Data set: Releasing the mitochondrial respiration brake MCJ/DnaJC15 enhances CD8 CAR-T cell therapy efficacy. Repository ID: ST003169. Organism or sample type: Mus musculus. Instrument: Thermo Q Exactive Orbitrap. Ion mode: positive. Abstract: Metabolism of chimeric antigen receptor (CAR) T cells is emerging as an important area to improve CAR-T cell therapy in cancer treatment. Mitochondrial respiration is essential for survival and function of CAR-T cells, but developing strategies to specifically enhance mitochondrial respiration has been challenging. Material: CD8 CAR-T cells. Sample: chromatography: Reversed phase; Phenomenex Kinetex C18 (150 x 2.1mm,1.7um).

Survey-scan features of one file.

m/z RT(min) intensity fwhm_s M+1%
355.612 3.98 2.0e5 24 -
116.962 3.98 7.4e4 11 -
846.295 3.98 6.5e4 3 -
929.982 3.98 5.3e4 2 -
846.365 3.98 5.2e4 3 -
145.954 3.98 4.9e4 1 -
375.291 3.99 7.1e4 8 -
117.025 3.99 5.7e4 8 -
710.651 3.99 9.1e4 4 -
578.971 3.99 7.6e4 7 -
710.078 4.00 4.2e5 11 -
790.075 4.00 9.2e4 2 -
212.043 4.00 8.3e4 22 -
747.637 4.00 7.7e4 2 -
617.948 4.00 7.6e4 2 -
648.344 4.00 5.8e4 2 -
117.530 4.00 5.0e4 4 -
562.500 4.00 4.9e4 2 -
157.994 4.01 5.3e4 3 -
361.616 4.01 9.2e4 11 -
234.957 4.01 6.5e4 19 -
823.597 4.01 9.5e4 2 -
712.363 4.01 7.8e4 6 -
468.583 4.01 6.2e4 6 -
325.921 4.01 5.2e4 14 -
468.750 4.02 9.0e4 7 -
648.678 4.02 7.2e4 5 -
328.024 4.02 4.9e4 2 -
827.755 4.02 1.0e5 5 83
714.727 4.02 7.9e4 5 -
712.077 4.02 6.2e4 7 -
779.610 4.03 7.6e4 5 -
705.940 4.03 6.7e4 5 -
709.935 4.03 4.4e5 9 -
827.923 4.03 2.0e5 8 -
717.638 4.03 6.4e4 2 -
828.090 4.04 2.6e5 10 68
621.570 4.04 1.7e5 7 -
468.918 4.04 6.3e4 2 -
89.011 4.04 5.3e4 3 -
710.365 4.04 2.6e5 6 -
621.444 4.04 2.5e5 4 -
621.695 4.04 2.0e5 3 -
346.933 4.04 8.6e4 12 -
323.926 4.04 5.9e4 2 -
828.257 4.05 2.5e5 8 -
706.226 4.05 7.4e4 8 -
103.032 4.05 5.1e4 10 -
709.792 4.05 3.6e5 8 -
621.319 4.05 2.7e5 3 -
83.039 4.05 6.5e4 6 -
710.508 4.06 1.6e5 7 -
84.960 4.06 5.6e4 2 -
710.222 4.06 4.4e5 8 -
285.457 4.06 9.8e4 7 -
706.370 4.06 7.8e4 5 -
815.420 4.06 7.6e4 3 -
562.299 4.06 7.1e4 5 -
709.649 4.06 1.9e5 10 -
184.485 4.06 5.5e4 4 -
130.008 4.07 9.4e5 8 -
621.194 4.07 1.8e5 6 -
621.820 4.07 1.1e5 2 -
143.040 4.07 8.5e5 10 -
264.943 4.08 1.7e5 10 -
99.512 4.08 1.3e6 4 -
828.424 4.08 1.6e5 7 -
158.957 4.09 6.3e4 2 -
168.484 4.09 5.4e4 12 -
273.949 4.09 7.6e4 12 -
356.969 4.10 5.2e4 11 -
321.987 4.10 3.0e5 16 -
468.917 4.10 5.2e4 3 -
148.977 4.10 4.7e5 2 -
68.993 4.10 4.2e5 2 -
181.988 4.10 7.6e4 1 -
322.458 4.10 6.2e4 15 -
156.976 4.10 5.6e4 14 -
420.042 4.11 1.1e5 5 -
82.022 4.11 1.7e5 20 -
130.008 4.12 1.0e6 4 -
288.919 4.12 6.8e4 15 -
322.489 4.12 6.1e4 12 -
68.993 4.12 3.6e5 1 -
158.965 4.12 1.1e5 3 -
359.459 4.12 8.1e4 9 -
260.924 4.12 5.8e4 16 -
357.448 4.13 1.8e5 10 -
359.938 4.13 9.5e4 12 -
339.270 4.13 7.8e4 4 -
184.485 4.13 5.3e4 3 -
176.972 4.14 1.2e6 5 -
148.977 4.14 6.3e5 2 -
181.988 4.14 8.8e4 4 -
350.933 4.14 2.1e5 12 26
336.456 4.14 1.3e5 13 -
170.469 4.14 1.1e5 7 -
187.957 4.14 9.3e4 18 -
346.933 4.14 7.4e4 3 -
111.985 4.14 6.9e4 13 -
